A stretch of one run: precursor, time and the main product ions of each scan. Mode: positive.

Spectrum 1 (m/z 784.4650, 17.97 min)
# High [> 50 %]
722.4738
# Mid [10–50 %]
447.1794 504.2144 528.3270 529.3678 597.5009 598.1469 598.4352 599.4351 723.2715 737.2977 766.4269 773.7323 774.0422

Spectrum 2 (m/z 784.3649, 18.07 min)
# High [> 50 %]
636.2721 696.0538 722.3395 751.3972 766.1992
# Mid [10–50 %]
710.3286 715.6796 722.6387 733.0743 747.4594 751.9908 753.4061 758.3712 773.1484

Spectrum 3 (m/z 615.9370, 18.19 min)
# High [> 50 %]
597.4460
# Mid [10–50 %]
337.2092 517.3267 523.4214 541.4474 598.4598
# Low [≤ 10 %]
279.1923 339.1747 421.2414 505.4347 524.3885 531.4468 557.4216 594.1891

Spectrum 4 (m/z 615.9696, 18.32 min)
# High [> 50 %]
597.4308
# Mid [10–50 %]
517.3408 523.3944 541.4243 598.5054
# Low [≤ 10 %]
279.1341 297.1629 477.3544 489.4386 503.3012 518.3403 524.4139 545.3425 559.4557

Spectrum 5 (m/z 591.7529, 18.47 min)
# High [> 50 %]
492.2367 544.0908 544.7921 550.0890 551.2920 569.5197 570.5923 573.2662
# Mid [10–50 %]
279.2267 334.0176 391.3065 493.4225 545.1294 558.8538

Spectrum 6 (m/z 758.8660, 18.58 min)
# High [> 50 %]
698.0230 698.7557 710.6843 710.8802 711.9347 712.5532 714.4227 737.2740 738.3920 739.3669 745.6159
# Mid [10–50 %]
573.1173 736.2908 737.6061

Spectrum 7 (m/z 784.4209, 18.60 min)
# High [> 50 %]
448.1105 502.2399 593.9269 722.0164 723.8276 736.0411 736.8240 737.3907 738.0319 766.9225
# Mid [10–50 %]
487.0539 711.0710 722.3706 749.1124

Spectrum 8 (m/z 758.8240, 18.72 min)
# High [> 50 %]
711.5323 712.7072 740.3881
# Mid [10–50 %]
656.5532 697.7409 698.7350 699.5085 710.5802 710.9756 712.0935 712.9664 726.6401 738.4510 738.9177

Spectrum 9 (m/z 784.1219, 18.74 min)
# High [> 50 %]
597.3575 721.8011 722.2009 722.8083 723.4775 724.0330 724.5695 735.9191 736.3436 737.8776 741.8039 756.0283 764.6682
# Mid [10–50 %]
763.5551

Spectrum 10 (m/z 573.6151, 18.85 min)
# High [> 50 %]
513.7109 527.7340
# Mid [10–50 %]
511.7352 514.6730 525.7816 528.7245 531.2715 532.6040 533.0300 533.6985
# Low [≤ 10 %]
513.3387 526.8263 528.2404 534.4281

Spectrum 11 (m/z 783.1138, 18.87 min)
# High [> 50 %]
717.4265 721.8920 722.3544 722.7653 735.8452 736.9888
# Mid [10–50 %]
718.9650 720.8550 721.3315 723.1772 723.9378 737.5724 743.8896 746.9026

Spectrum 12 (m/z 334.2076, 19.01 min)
# High [> 50 %]
236.0231 238.0000 314.0873
# Mid [10–50 %]
151.0229 211.9471 234.9385 270.9439 272.0730 275.0073 278.1201 289.8664 296.6782 303.0509 316.0833

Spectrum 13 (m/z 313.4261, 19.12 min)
# High [> 50 %]
109.0598 110.0765 257.2128
# Mid [10–50 %]
100.0613 111.0381 123.0482 137.0445 165.0720 238.8354 239.1186 266.8654 269.8837 286.8400 296.1169

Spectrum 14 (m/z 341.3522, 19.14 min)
# High [> 50 %]
111.1099 187.1298 285.2663 294.7568 323.2407
# Mid [10–50 %]
123.1604 138.9905 145.1157 151.1037 165.0865 266.8967 286.2094 293.8030 297.1791

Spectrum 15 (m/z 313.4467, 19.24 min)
# High [> 50 %]
109.1140 123.1560 257.2620
# Mid [10–50 %]
122.1158 136.9599 145.0531 158.0496 165.1723 237.1393 238.1875 239.0995 269.7944 289.6808 294.8382

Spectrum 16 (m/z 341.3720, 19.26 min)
# High [> 50 %]
109.0953 111.0896 123.0626 189.0249 285.2748 328.9294
# Mid [10–50 %]
103.0964 152.8111 247.1946 265.2681 304.3250 318.7025 319.7827 324.0999

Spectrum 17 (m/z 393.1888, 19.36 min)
# High [> 50 %]
268.1123
# Mid [10–50 %]
148.9447 166.9978 251.1237 252.1154 267.1046 269.0947 278.9137 323.2151 375.3228
# Low [≤ 10 %]
213.0733 221.1993 225.1292 292.0812

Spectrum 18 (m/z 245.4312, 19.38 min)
# High [> 50 %]
172.9667 217.0542
# Mid [10–50 %]
120.0664 161.0417 201.1203 202.8058 204.8264 216.0653 227.0414 227.8628 234.1472
# Low [≤ 10 %]
147.0045 172.1153 177.1332

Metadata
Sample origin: Fungi
Mass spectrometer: amaZon X
Preparation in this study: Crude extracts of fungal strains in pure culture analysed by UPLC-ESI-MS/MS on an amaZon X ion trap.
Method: UPLC-ESI-MS/MS, amaZon X
Setting: root endosphere isolate
Material: crude extract of pure fungal culture
Dataset: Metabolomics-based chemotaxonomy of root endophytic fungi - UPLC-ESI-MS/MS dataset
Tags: Endophytes, Fungi
